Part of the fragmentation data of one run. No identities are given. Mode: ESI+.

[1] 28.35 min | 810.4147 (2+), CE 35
665.856 100
666.483 127
679.830 508
680.590 366
722.845 210
727.626 77
736.352 999
737.029 778
787.823 115
788.547 169
793.099 93
994.389 87
1065.429 119
1066.467 62
1164.516 292
1165.552 147
1221.474 135
1222.576 83

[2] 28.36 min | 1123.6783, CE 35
863.401 29
898.530 19
948.614 14
994.514 73
1037.552 43
1061.638 15
1065.604 999
1066.558 20
1095.554 37
1105.579 224

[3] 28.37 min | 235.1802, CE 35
86.045 999
87.088 55

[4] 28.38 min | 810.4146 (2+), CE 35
665.835 83
666.464 101
680.049 539
680.926 85
722.661 140
736.582 999
737.528 104
787.767 80
788.539 117
793.167 68
793.994 48
994.465 46
1065.355 98
1066.370 40
1164.520 209
1165.516 97
1221.516 93
1222.543 55

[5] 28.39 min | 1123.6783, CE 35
863.457 23
898.454 18
948.497 16
994.536 84
1037.619 48
1061.654 15
1065.551 999
1066.516 27
1095.509 38
1105.550 269

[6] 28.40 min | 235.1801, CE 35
86.036 999
87.023 47

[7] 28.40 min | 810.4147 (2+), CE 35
665.794 93
666.504 98
679.996 490
680.967 103
722.624 135
727.754 52
736.536 999
737.455 149
788.088 200
793.427 53
994.397 46
1065.469 78
1066.415 44
1164.457 211
1165.508 128
1166.665 38
1221.539 107
1222.583 58

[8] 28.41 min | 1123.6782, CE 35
863.619 24
898.546 17
948.630 17
994.513 75
1037.549 34
1061.726 15
1065.584 999
1066.570 18
1095.523 38
1105.591 250

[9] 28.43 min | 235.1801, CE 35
85.998 999
87.090 50

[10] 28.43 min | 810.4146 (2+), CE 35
666.050 240
679.820 522
680.531 464
722.358 159
723.077 148
727.712 73
736.293 957
737.029 999
788.120 262
793.326 79
794.055 63
994.344 68
1065.418 187
1066.458 67
1164.474 352
1165.510 176
1221.462 161
1222.520 97

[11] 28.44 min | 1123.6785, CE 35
863.423 26
898.461 12
948.751 15
994.537 77
1037.533 48
1061.729 15
1065.561 999
1066.647 22
1095.548 34
1105.582 249

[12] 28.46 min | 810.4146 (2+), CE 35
665.804 100
666.566 76
679.744 321
680.564 295
722.556 123
727.801 45
736.579 999
737.369 109
787.826 86
788.490 103
793.169 84
994.374 45
1065.410 85
1066.461 49
1164.416 178
1165.482 98
1221.540 97
1222.608 57

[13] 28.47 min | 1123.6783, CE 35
863.458 31
898.509 18
948.660 12
994.545 77
1037.603 41
1061.671 16
1065.538 999
1066.622 22
1095.552 37
1105.556 233

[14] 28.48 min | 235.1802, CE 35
86.055 999
87.010 51

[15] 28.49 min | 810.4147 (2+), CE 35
666.065 237
679.791 515
680.527 480
722.576 223
727.646 73
736.335 999
737.006 932
787.837 187
788.647 185
793.141 100
794.026 82
994.383 78
1065.399 141
1066.472 69
1164.489 316
1165.462 179
1221.466 192
1222.545 92

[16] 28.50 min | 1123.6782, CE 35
863.422 29
898.552 19
948.656 12
994.564 73
1037.578 39
1061.731 14
1065.520 999
1066.648 20
1095.563 37
1105.561 241

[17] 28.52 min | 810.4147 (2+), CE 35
665.988 216
666.830 77
680.016 893
680.967 136
722.612 247
727.716 95
736.298 999
737.000 957
787.805 156
788.521 179
793.254 114
994.388 76
1065.410 142
1066.430 86
1164.466 336
1165.455 183
1221.478 162
1222.566 100

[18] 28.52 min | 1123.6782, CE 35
863.391 29
898.594 20
948.664 15
994.523 72
1037.595 44
1061.541 15
1065.588 999
1066.624 18
1095.656 28
1105.628 252

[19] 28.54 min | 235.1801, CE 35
86.032 999
87.133 52

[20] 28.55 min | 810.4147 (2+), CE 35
665.793 150
666.565 98
680.059 801
680.980 117
722.309 93
723.036 117
727.624 84
736.310 999
737.073 776
788.032 231
793.214 118
994.340 68
1065.452 136
1066.468 75
1164.468 312
1165.457 168
1221.519 149
1222.562 83

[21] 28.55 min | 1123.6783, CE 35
863.369 32
898.510 17
948.720 14
994.641 80
1037.617 45
1065.539 999
1066.680 25
1095.765 29
1105.622 239

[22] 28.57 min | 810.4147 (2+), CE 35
665.860 153
666.638 101
679.750 491
680.522 406
722.427 154
723.120 110
727.758 74
736.322 999
737.033 829
788.085 272
793.217 92
994.458 71
1065.391 135
1066.454 68
1164.492 300
1165.483 194
1221.503 123
1222.494 91

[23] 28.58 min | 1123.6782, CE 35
863.438 25
898.635 17
948.711 11
994.568 76
1037.627 43
1061.682 15
1065.565 999
1066.679 15
1095.533 39
1105.573 251

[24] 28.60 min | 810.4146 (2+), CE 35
665.843 143
666.491 125
680.032 879
680.995 148
722.645 225
728.179 70
736.307 974
737.016 999
787.825 173
788.566 122
793.609 117
994.544 68
1065.410 140
1066.452 78
1164.480 326
1165.508 205
1221.515 151
1222.484 100

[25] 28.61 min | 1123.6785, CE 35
863.365 26
898.501 15
948.523 18
994.503 81
1037.585 37
1061.681 17
1065.582 999
1066.612 24
1095.629 27
1105.588 235

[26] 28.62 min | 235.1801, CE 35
86.042 999
87.139 53

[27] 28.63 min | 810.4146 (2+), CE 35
665.781 161
666.570 123
680.049 872
681.041 108
722.658 239
727.605 71
736.281 999
736.993 885
788.056 261
793.270 103
794.036 52
994.311 72
1065.422 145
1066.503 54
1164.496 326
1165.478 195
1221.487 135
1222.553 101

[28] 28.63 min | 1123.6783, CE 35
863.460 30
898.477 19
948.636 15
994.591 75
1037.608 49
1061.705 18
1065.582 999
1066.606 23
1095.589 36
1105.642 251

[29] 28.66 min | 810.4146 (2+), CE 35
665.857 87
666.512 60
679.837 325
680.599 241
722.427 89
723.262 74
727.852 57
736.650 999
787.916 104
788.586 79
793.233 59
794.093 36
994.401 52
1065.392 86
1164.411 184
1165.510 109
1221.583 94
1222.595 39

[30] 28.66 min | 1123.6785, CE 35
863.451 29
898.540 19
948.551 14
994.486 79
1037.622 43
1061.701 17
1065.563 999
1066.580 20
1095.579 33
1105.575 228

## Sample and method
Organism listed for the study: Cucurbita maxima
MS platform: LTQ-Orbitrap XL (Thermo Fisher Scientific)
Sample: treatment: raw; organism: Cucurbita maxima; isolate: KDRI2022_SE67_CM0001; tissue: fruit
Study: LC-MS analysis of boiled squash
Repository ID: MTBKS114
